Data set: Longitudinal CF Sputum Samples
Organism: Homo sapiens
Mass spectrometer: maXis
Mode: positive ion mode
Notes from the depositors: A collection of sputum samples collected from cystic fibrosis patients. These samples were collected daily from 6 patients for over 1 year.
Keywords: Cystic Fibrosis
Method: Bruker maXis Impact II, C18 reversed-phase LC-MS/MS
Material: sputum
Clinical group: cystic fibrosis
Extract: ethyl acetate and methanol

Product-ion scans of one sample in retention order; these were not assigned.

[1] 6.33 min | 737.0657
{"x": [86.0971, 161.0927, 184.0732, 185.0764, 249.1611, 277.1531, 314.1523, 356.2240, 361.2749, 516.2836, 595.8242, 645.3204, 734.5696], "relInt": [3, 6, 100, 11, 5, 12, 3, 3, 4, 5, 7, 6, 38]}

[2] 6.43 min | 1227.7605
{"x": [168.0618, 169.0682, 204.0906, 337.2665, 340.2900, 366.1371, 367.1424, 478.2888, 502.4970, 520.5076, 528.1915, 544.3433, 682.5510, 723.5983, 746.5857, 748.5690, 750.5661, 782.5671], "relInt": [6, 6, 9, 6, 5, 100, 15, 9, 6, 12, 7, 6, 6, 5, 7, 5, 5, 5]}

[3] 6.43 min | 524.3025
{"x": [95.0835, 105.0757, 112.0888, 119.0832, 142.9559, 164.0054, 173.0214, 184.0723, 185.0775, 219.0759, 316.1315, 337.2789, 339.2919, 341.3063, 350.2716, 350.3765, 385.2708, 481.2338], "relInt": [20, 8, 10, 8, 7, 8, 7, 100, 14, 7, 12, 11, 19, 9, 14, 11, 15, 9]}

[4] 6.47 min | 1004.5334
{"x": [136.0765, 283.1296, 295.1155, 361.2728, 362.2785, 414.1737, 484.2770, 502.2910, 503.2972, 504.2994, 513.2341, 520.3457, 524.2750], "relInt": [4, 5, 3, 35, 4, 5, 3, 100, 34, 10, 5, 5, 9]}

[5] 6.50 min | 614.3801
{"x": [138.0537, 139.0604, 141.0618, 168.0663, 186.0792, 195.0949, 204.0891, 215.1392, 252.2632, 255.1279, 264.2677, 265.2717, 336.2177, 339.2877, 366.1440, 409.2184, 520.5111, 521.5114], "relInt": [94, 14, 10, 44, 12, 11, 43, 13, 17, 10, 100, 17, 12, 19, 27, 11, 71, 17]}

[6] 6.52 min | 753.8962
{"x": [101.0714, 136.0749, 184.0731, 283.1289, 337.2736, 339.2844, 361.2718, 362.2783, 363.2855, 387.2904, 389.3121, 390.2722, 391.2771, 392.2961, 609.5221, 611.5342, 613.5518, 614.5526], "relInt": [12, 18, 100, 31, 38, 20, 91, 24, 36, 13, 11, 13, 10, 19, 12, 20, 43, 11]}

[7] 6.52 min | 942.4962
{"x": [204.0829, 221.0691, 229.0427, 274.0907, 292.1005, 366.1358, 367.1389, 454.1412, 520.5029, 528.1854, 569.2148, 602.5793, 603.5933, 657.2322, 731.2661, 844.5955, 926.6873, 928.6926], "relInt": [33, 12, 11, 18, 19, 100, 12, 11, 24, 17, 16, 28, 13, 80, 19, 14, 11, 19]}

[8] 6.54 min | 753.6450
{"x": [101.0706, 104.0530, 136.0767, 184.0733, 337.2733, 339.2838, 343.1944, 361.2714, 362.2778, 363.2910, 390.2876, 392.2906, 609.5184, 610.5212, 611.5421, 613.5541, 614.5585, 750.5615], "relInt": [17, 16, 31, 100, 26, 16, 21, 94, 53, 44, 17, 20, 24, 17, 30, 53, 24, 17]}

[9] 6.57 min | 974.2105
{"x": [234.1105, 542.3226, 628.5983, 629.6018, 630.6161, 631.6153, 632.6348, 647.6117, 648.6158, 649.6299, 756.5381, 901.5163, 930.8276, 953.7061, 954.7209, 955.7155, 956.7285, 968.5441], "relInt": [22, 12, 37, 44, 100, 75, 15, 12, 27, 13, 11, 14, 12, 21, 40, 21, 11, 21]}

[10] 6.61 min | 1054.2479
{"x": [126.0650, 347.1965, 358.1713, 359.1747, 391.2405, 471.2673, 472.2695, 480.3164, 528.3055, 549.5466, 657.3450, 767.5782, 784.5637, 788.6147, 876.4216, 991.8581, 997.1862, 1054.2412], "relInt": [8, 9, 100, 18, 9, 14, 10, 9, 11, 7, 8, 11, 11, 8, 8, 7, 9, 13]}

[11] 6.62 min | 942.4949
{"x": [136.0770, 204.0840, 274.0876, 292.0980, 366.1383, 417.2038, 520.5123, 521.5118, 569.2110, 603.5850, 620.5917, 657.2338, 658.2509, 690.2343, 731.2670, 844.6215, 931.7880, 940.9705], "relInt": [17, 20, 18, 31, 100, 10, 19, 12, 14, 11, 10, 47, 12, 14, 19, 12, 11, 12]}

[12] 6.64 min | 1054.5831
{"x": [358.1686, 359.1735, 359.3118, 360.1783, 363.1682, 366.1330, 454.2938, 455.2840, 471.2510, 549.5492, 581.3112, 657.2390, 742.5663, 782.5637, 954.5325, 1051.9095, 1052.5791, 1054.5741], "relInt": [100, 12, 7, 8, 7, 8, 23, 7, 10, 7, 8, 8, 9, 7, 9, 9, 10, 35]}

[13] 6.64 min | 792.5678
{"x": [184.0724, 185.0769, 265.2522, 267.2661, 339.2864, 352.2853, 603.5374, 604.5380, 605.5471, 606.5503, 607.5602, 608.5528, 788.6127], "relInt": [70, 5, 5, 5, 7, 5, 5, 5, 100, 44, 10, 4, 3]}

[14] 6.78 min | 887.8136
{"x": [257.1211, 314.1511, 332.1609, 454.2814, 455.2966, 496.3372, 497.3434, 518.3207, 625.5208, 627.5295, 628.5317, 629.5483, 630.5485, 631.5627, 645.3198, 729.4313, 745.4243, 885.5378], "relInt": [11, 15, 14, 12, 11, 48, 15, 46, 24, 67, 29, 100, 25, 22, 15, 10, 10, 16]}

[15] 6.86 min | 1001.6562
{"x": [107.0545, 184.0740, 204.0852, 265.1099, 284.1326, 339.2826, 366.1398, 414.1735, 522.2862, 522.3537, 523.3580, 524.3560, 544.3449, 630.6152, 658.2287, 743.5738, 760.5789, 782.5552], "relInt": [8, 68, 7, 7, 8, 16, 23, 9, 7, 100, 28, 9, 7, 8, 9, 8, 10, 7]}

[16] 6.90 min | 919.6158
{"x": [184.0720, 339.2884, 340.2884, 366.1327, 397.2708, 398.2752, 422.2998, 438.3002, 440.3123, 441.3138, 442.3144, 462.2957, 463.2939, 480.3092, 481.3099, 482.3616, 483.3674, 657.5681], "relInt": [5, 37, 10, 4, 20, 5, 15, 5, 100, 16, 4, 23, 4, 96, 31, 7, 5, 4]}

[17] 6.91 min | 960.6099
{"x": [339.2878, 340.2943, 419.2555, 462.2977, 463.2990, 480.3065, 481.3100, 482.3170, 482.3613, 483.3695], "relInt": [28, 7, 4, 20, 6, 100, 26, 5, 20, 5]}

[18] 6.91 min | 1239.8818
{"x": [184.0735, 480.3076, 482.3535, 734.5668, 756.5614, 757.5439, 758.5679, 759.5751, 760.5802, 761.5850, 762.5870, 763.5955], "relInt": [20, 9, 10, 3, 4, 3, 44, 16, 100, 44, 16, 4]}

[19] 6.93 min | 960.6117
{"x": [104.1062, 339.2875, 340.2923, 462.2969, 463.2980, 480.3058, 481.3107, 482.3577, 483.3609], "relInt": [6, 21, 4, 12, 3, 54, 17, 100, 20]}

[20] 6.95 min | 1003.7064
{"x": [104.1063, 184.0723, 482.3578, 483.3627, 484.3693, 522.3538, 523.3581, 524.3609, 544.3358, 1003.7079], "relInt": [9, 4, 72, 19, 3, 100, 31, 5, 3, 27]}

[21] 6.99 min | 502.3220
{"x": [86.0942, 91.0575, 95.0850, 104.1093, 105.0678, 124.9980, 157.0918, 264.2677, 282.2758, 339.2942, 361.2721, 363.2916, 365.3027, 384.2563, 443.2510, 444.2566, 459.2460, 474.7598], "relInt": [14, 9, 9, 10, 13, 15, 11, 9, 10, 16, 26, 20, 29, 10, 100, 24, 29, 11]}

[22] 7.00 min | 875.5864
{"x": [97.1031, 110.0693, 184.0715, 185.0748, 264.2638, 366.1355, 391.1668, 395.2425, 409.7708, 438.3003, 439.2978, 485.2587, 535.5222, 563.7751, 591.2482, 647.6721, 782.5532, 854.8502], "relInt": [7, 6, 100, 9, 12, 9, 7, 6, 7, 31, 10, 10, 9, 7, 6, 7, 7, 6]}

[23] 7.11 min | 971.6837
{"x": [264.2680, 365.3027, 464.3151, 506.3559, 508.3749, 509.3799, 510.3549, 610.5831, 612.6044, 628.6027, 629.6095, 630.6124, 631.6143, 952.7104, 954.7237, 955.7224], "relInt": [15, 4, 4, 11, 100, 23, 8, 4, 5, 14, 6, 18, 7, 5, 4, 6]}

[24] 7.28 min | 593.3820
{"x": [104.1077, 120.0798, 200.1403, 260.1954, 268.2273, 285.1548, 319.1409, 373.2839, 382.2715, 383.2740, 450.3335, 467.3552, 495.3478, 544.3446, 545.3432, 546.3481, 577.1262, 590.4453], "relInt": [33, 23, 33, 32, 78, 33, 23, 21, 59, 24, 39, 49, 50, 100, 43, 20, 18, 22]}

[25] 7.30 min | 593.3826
{"x": [147.1113, 172.0690, 185.1196, 200.1377, 228.1392, 260.2052, 268.2284, 319.1354, 373.2820, 382.2748, 383.2756, 404.2320, 450.3328, 467.3540, 468.3625, 497.3467, 544.3451, 545.3439], "relInt": [38, 53, 24, 65, 27, 33, 100, 38, 27, 92, 23, 39, 38, 45, 27, 26, 69, 35]}

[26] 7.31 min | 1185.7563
{"x": [184.0764, 428.2908, 490.3225, 606.5399, 703.5817, 731.6094, 734.5724, 736.5740, 758.5969, 760.5836, 766.5791, 768.5639, 770.6168, 772.6133, 782.5640, 808.5805, 889.1645, 1185.7577], "relInt": [10, 7, 12, 7, 8, 10, 26, 7, 8, 21, 8, 8, 14, 8, 16, 9, 7, 100]}

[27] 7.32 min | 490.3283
{"x": [84.0775, 95.0862, 96.0818, 98.9883, 155.0086, 165.0888, 184.0748, 275.2687, 318.3150, 319.3180, 322.3048, 336.3251, 337.3218, 353.3050, 416.2886, 417.2997, 472.3135, 490.3290], "relInt": [4, 4, 4, 6, 4, 3, 6, 5, 100, 18, 4, 47, 4, 7, 9, 12, 8, 13]}

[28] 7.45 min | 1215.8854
{"x": [184.0731, 339.2816, 482.3220, 484.3331, 730.5769, 731.6037, 732.5750, 732.6007, 733.6049, 734.5684, 735.5716, 736.5686, 760.5833, 761.5975, 782.5708, 784.5882], "relInt": [28, 5, 9, 3, 6, 12, 6, 8, 3, 100, 40, 17, 6, 3, 4, 3]}

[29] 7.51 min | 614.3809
{"x": [126.0568, 138.0552, 168.0673, 186.0739, 204.0844, 215.1382, 233.1499, 264.2672, 366.1383, 381.3140, 454.3578, 464.3418, 482.3569, 502.4938, 503.4941, 520.5013, 522.5175, 595.4418], "relInt": [20, 100, 34, 15, 29, 15, 85, 97, 33, 33, 17, 22, 19, 17, 15, 42, 16, 18]}

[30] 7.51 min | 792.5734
{"x": [184.0726, 185.0768, 186.0770, 265.2516, 267.2659, 339.2860, 604.5363, 605.5479, 606.5508, 607.5513, 788.6151, 789.6171], "relInt": [100, 7, 4, 4, 3, 5, 4, 73, 29, 11, 3, 3]}

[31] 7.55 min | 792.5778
{"x": [184.0729, 185.0757, 186.0800, 265.2513, 339.2886, 341.3051, 352.2849, 603.5314, 604.5402, 605.5489, 606.5533, 607.5531, 788.6154, 789.6151], "relInt": [100, 7, 5, 4, 4, 5, 4, 5, 4, 75, 34, 8, 4, 5]}

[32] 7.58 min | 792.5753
{"x": [184.0728, 185.0760, 265.2510, 352.2867, 603.5302, 604.5399, 605.5493, 606.5508, 607.5536, 788.6091], "relInt": [100, 10, 4, 3, 5, 5, 65, 30, 8, 5]}

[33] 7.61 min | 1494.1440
{"x": [184.0721, 705.5903, 734.5650, 744.5925, 745.5826, 746.5850, 758.5671, 759.5729, 760.5858, 761.5867, 762.5987, 770.6136, 787.5912, 1490.1978, 1491.2068, 1492.1429, 1492.2561, 1494.1560], "relInt": [18, 15, 28, 31, 10, 10, 16, 16, 41, 20, 13, 9, 8, 17, 10, 43, 8, 100]}

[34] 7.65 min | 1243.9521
{"x": [184.0721, 366.1417, 466.3251, 467.3264, 510.3946, 511.3892, 512.3971, 734.5624, 744.5795, 757.5600, 760.5862, 761.5919, 776.5650, 780.5416, 782.5632, 783.6249, 784.5760, 1243.9546], "relInt": [35, 18, 33, 19, 70, 29, 12, 31, 11, 9, 27, 12, 10, 18, 44, 12, 10, 100]}

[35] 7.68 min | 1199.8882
{"x": [184.0729, 466.3210, 731.5887, 732.5558, 733.5571, 734.5660, 735.5710, 736.5704, 757.5521, 760.5820, 783.5532], "relInt": [38, 11, 3, 7, 3, 100, 44, 10, 3, 7, 3]}

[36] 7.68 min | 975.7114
{"x": [184.0741, 264.2691, 265.2770, 508.3226, 508.3735, 509.3791, 510.3876, 511.3913, 512.3920, 612.6163, 628.5999, 629.6026, 630.6230, 631.6180, 632.6206, 953.7180, 954.7156, 955.7278], "relInt": [6, 11, 3, 3, 67, 23, 100, 17, 3, 6, 3, 12, 17, 12, 5, 3, 8, 5]}

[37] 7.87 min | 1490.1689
{"x": [184.0735, 705.5885, 718.5802, 720.5892, 734.5758, 735.5759, 744.5969, 745.5888, 746.5998, 758.5729, 759.5753, 760.5883, 761.5854, 762.5938, 787.6119, 1487.1506, 1488.1696, 1490.1902], "relInt": [33, 17, 11, 16, 48, 36, 21, 26, 16, 31, 31, 100, 84, 26, 13, 13, 23, 42]}

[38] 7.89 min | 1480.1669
{"x": [184.0750, 705.5864, 718.5594, 720.5891, 732.5405, 734.5649, 735.5658, 744.5788, 747.6052, 756.5393, 758.5614, 760.5868, 761.5841, 766.5823, 782.5560, 1477.1487, 1478.1497, 1480.1755], "relInt": [32, 8, 8, 16, 8, 55, 34, 18, 13, 7, 31, 68, 26, 7, 7, 16, 83, 100]}

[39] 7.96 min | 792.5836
{"x": [184.0728, 185.0764, 352.2805, 604.5369, 605.5482, 606.5518, 607.5541, 792.5830], "relInt": [100, 10, 3, 4, 39, 15, 3, 5]}

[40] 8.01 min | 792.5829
{"x": [184.0731, 185.0773, 186.0771, 605.5464, 606.5516, 607.5492, 792.5927], "relInt": [100, 9, 3, 31, 15, 5, 4]}

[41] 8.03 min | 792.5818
{"x": [184.0729, 185.0765, 603.5350, 604.5371, 605.5471, 606.5493, 607.5562, 792.5814], "relInt": [100, 10, 4, 3, 30, 12, 4, 4]}

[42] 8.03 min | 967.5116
{"x": [237.1219, 238.1231, 577.2360, 628.5959, 629.6073, 630.6205, 646.6105, 706.3035, 740.5629, 756.5649, 782.5737, 805.3701, 890.4911, 952.7020, 953.7098, 954.7308, 955.5278, 967.5050], "relInt": [25, 15, 18, 100, 28, 35, 26, 13, 10, 11, 21, 14, 12, 47, 25, 11, 16, 27]}

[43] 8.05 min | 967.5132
{"x": [120.0807, 237.1244, 577.2351, 628.6025, 629.6095, 646.6135, 650.3251, 705.2877, 756.5679, 782.5532, 804.3573, 890.4901, 898.9832, 952.7121, 953.6965, 956.0448, 957.0505, 967.5034], "relInt": [11, 66, 11, 100, 13, 32, 19, 23, 11, 11, 18, 12, 11, 47, 20, 20, 13, 22]}

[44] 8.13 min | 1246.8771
{"x": [184.0725, 366.1393, 599.5054, 705.5875, 734.5631, 736.5712, 744.5861, 756.5674, 757.5552, 758.5725, 759.5715, 760.5828, 761.5875, 762.5846, 763.5850, 782.5554, 806.5547, 1010.5439], "relInt": [29, 6, 4, 3, 5, 6, 5, 7, 6, 37, 20, 100, 46, 10, 4, 9, 4, 3]}

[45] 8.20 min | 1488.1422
{"x": [184.0704, 720.5763, 734.5701, 735.5660, 736.5617, 757.5488, 758.5712, 759.5858, 760.5833, 761.5848, 762.5825, 763.5908, 784.5850, 786.5920, 787.6131, 788.6246, 1486.1210, 1488.1515], "relInt": [14, 6, 29, 15, 7, 3, 19, 10, 100, 41, 15, 3, 5, 10, 7, 4, 3, 5]}

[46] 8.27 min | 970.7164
{"x": [262.2529, 264.2657, 265.2664, 610.5943, 611.5945, 612.5992, 613.6072, 628.6024, 629.6024, 630.6118, 631.6237, 632.6397, 756.5529, 881.5018, 952.7122, 953.7034, 954.7265, 955.7312], "relInt": [10, 56, 9, 10, 11, 9, 6, 100, 45, 56, 18, 6, 9, 6, 39, 15, 24, 8]}

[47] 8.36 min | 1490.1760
{"x": [184.0733, 734.5684, 735.5649, 744.5838, 746.5952, 758.5593, 759.5786, 760.5851, 761.5842, 762.5893, 763.5834, 786.5955, 787.5984, 787.6411, 788.6111, 1488.1241, 1488.1787, 1490.1903], "relInt": [33, 41, 15, 9, 10, 13, 13, 100, 59, 10, 6, 16, 13, 7, 7, 6, 8, 14]}

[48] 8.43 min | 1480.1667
{"x": [184.0732, 689.5596, 690.5549, 718.5815, 721.5878, 734.5674, 735.5710, 736.5921, 744.6014, 752.5590, 758.5723, 759.5670, 760.5789, 761.5834, 1476.1398, 1477.1572, 1478.1476, 1480.1705], "relInt": [15, 17, 17, 10, 8, 88, 33, 14, 12, 9, 23, 9, 27, 10, 7, 13, 76, 100]}

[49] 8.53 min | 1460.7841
{"x": [184.0700, 689.5515, 704.5793, 734.5657, 735.5731, 736.5793, 744.5834, 746.5954, 758.5706, 759.5583, 760.5848, 761.5970, 782.3859, 786.5822, 798.7733, 806.5999, 807.5737, 1460.7981], "relInt": [8, 11, 7, 100, 28, 12, 13, 8, 12, 9, 46, 20, 11, 14, 6, 7, 6, 17]}

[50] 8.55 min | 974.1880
{"x": [264.2647, 428.3701, 628.6014, 629.5952, 629.6345, 630.6160, 631.6221, 632.6234, 646.5999, 648.6284, 649.6422, 783.5682, 952.7134, 953.7161, 954.7181, 954.8356, 955.7223, 970.7039], "relInt": [10, 7, 53, 19, 11, 100, 53, 11, 10, 15, 10, 7, 23, 13, 39, 8, 21, 8]}

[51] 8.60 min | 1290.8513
{"x": [184.0735, 564.4314, 756.5467, 757.5583, 758.5682, 759.5731, 760.5836, 761.5887, 762.5900, 772.6185], "relInt": [23, 5, 5, 4, 27, 12, 100, 38, 13, 4]}

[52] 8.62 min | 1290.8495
{"x": [184.0731, 564.4342, 734.5693, 756.5461, 758.5682, 759.5698, 760.5836, 761.5861, 762.5881, 772.6264, 786.6036, 787.5879], "relInt": [24, 4, 4, 3, 20, 12, 100, 59, 11, 5, 7, 3]}

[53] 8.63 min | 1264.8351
{"x": [184.0734, 562.4041, 564.4240, 734.5688, 735.5654, 744.5804, 745.6000, 746.6040, 755.5740, 756.5745, 759.5869, 760.5803, 761.5796, 762.5845, 772.6212, 782.5612, 783.5748, 784.5856], "relInt": [22, 10, 18, 100, 29, 11, 15, 15, 13, 9, 11, 29, 13, 10, 14, 11, 12, 14]}

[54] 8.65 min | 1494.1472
{"x": [184.0684, 718.5753, 734.5723, 735.5671, 736.5693, 744.6041, 746.6058, 758.5518, 760.5882, 761.5861, 762.6004, 766.5743, 770.6031, 772.6121, 1490.1860, 1491.1924, 1492.1293, 1494.1478], "relInt": [12, 8, 16, 10, 6, 7, 17, 13, 30, 24, 12, 7, 11, 12, 10, 7, 41, 100]}

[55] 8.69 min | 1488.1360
{"x": [184.0740, 689.5357, 718.5811, 734.5653, 735.5733, 736.5766, 758.5601, 759.5731, 760.5825, 761.5851, 762.5856, 762.6218, 782.5786, 784.5827, 786.5932, 787.5866, 789.6318, 1485.1447], "relInt": [25, 5, 8, 43, 32, 10, 28, 27, 100, 42, 8, 6, 5, 13, 18, 12, 5, 6]}

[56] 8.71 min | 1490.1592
{"x": [184.0728, 720.6008, 734.5661, 735.5688, 736.5637, 744.5903, 746.5953, 758.5621, 759.5881, 760.5822, 761.5897, 762.5902, 766.5742, 772.6176, 785.5920, 786.5910, 788.6361, 1490.1757], "relInt": [11, 6, 27, 16, 5, 8, 9, 6, 6, 100, 41, 18, 5, 6, 5, 9, 6, 9]}

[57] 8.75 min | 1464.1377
{"x": [184.0728, 689.5787, 704.5704, 734.5623, 735.5671, 736.5730, 736.7305, 737.5722, 746.6015, 756.5627, 758.5682, 760.5896, 761.5859, 762.5992, 786.5956, 787.5897, 788.6097, 796.6093], "relInt": [21, 7, 8, 100, 66, 18, 7, 11, 9, 7, 9, 63, 42, 10, 12, 8, 7, 8]}

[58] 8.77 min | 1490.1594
{"x": [123.1177, 184.0744, 720.5793, 734.5681, 735.5728, 744.5859, 746.5955, 757.5750, 758.5702, 759.5657, 760.5852, 761.5822, 762.5886, 773.6205, 786.5897, 787.6013, 788.6019, 789.6297], "relInt": [4, 25, 4, 40, 34, 7, 6, 5, 15, 9, 100, 49, 20, 6, 10, 13, 7, 5]}

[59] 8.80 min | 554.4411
{"x": [102.0902, 115.0384, 123.1158, 184.0699, 283.2626, 284.2668, 340.3195, 341.3227, 342.3188, 554.4415], "relInt": [8, 7, 5, 3, 32, 6, 100, 16, 5, 12]}

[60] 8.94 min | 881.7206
{"x": [184.0732, 185.0763, 186.0785, 878.6993, 879.7018], "relInt": [100, 10, 4, 13, 6]}
